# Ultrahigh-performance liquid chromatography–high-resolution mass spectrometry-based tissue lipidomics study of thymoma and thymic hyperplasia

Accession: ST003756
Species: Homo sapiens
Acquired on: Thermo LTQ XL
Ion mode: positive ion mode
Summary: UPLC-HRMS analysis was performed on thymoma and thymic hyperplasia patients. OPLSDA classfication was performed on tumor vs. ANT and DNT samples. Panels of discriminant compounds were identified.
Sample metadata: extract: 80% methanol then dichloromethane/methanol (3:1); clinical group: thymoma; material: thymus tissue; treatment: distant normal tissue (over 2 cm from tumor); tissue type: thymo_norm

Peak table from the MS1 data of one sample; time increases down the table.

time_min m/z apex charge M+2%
8.05 339.336 4.7e3 - -
8.07 814.558 5.9e4 1 -
8.07 734.509 3.9e4 1 -
8.07 943.839 2.1e4 1 32
8.07 538.539 1.7e4 1 -
8.07 576.474 1.5e4 1 -
8.07 538.504 1.3e4 - -
8.07 538.485 9.3e3 - -
8.09 734.517 4.3e4 1 -
8.09 735.549 3.7e4 - -
8.09 735.537 3.0e4 - -
8.09 734.665 2.5e4 1 -
8.09 198.207 2.2e4 - -
8.09 780.588 1.7e4 - -
8.09 750.560 1.5e4 - -
8.09 734.462 1.5e4 1 -
8.09 818.519 1.0e4 1 -
8.09 338.326 8.5e3 - -
8.09 734.393 7.7e3 - -
8.09 722.511 7.4e3 - -
8.09 384.327 6.8e3 - -
8.09 241.607 4.1e3 - -
8.10 734.634 3.6e4 1 -
8.10 734.525 3.6e4 1 -
8.10 734.481 2.5e4 1 -
8.10 734.470 2.4e4 1 -
8.10 734.857 1.3e4 - -
8.10 773.526 1.1e4 - -
8.10 734.280 1.1e4 2 -
8.10 734.291 9.6e3 - -
8.10 1117.907 9.4e3 1 -
8.10 733.569 6.2e3 - -
8.10 736.889 5.5e3 - -
8.10 906.504 5.4e3 - -
8.10 198.285 4.4e3 - -
8.10 735.143 4.2e3 - -
8.12 850.536 1.9e4 1 -
8.12 735.410 7.4e3 - -
8.12 618.501 7.3e3 - -
8.12 183.770 6.7e3 - -
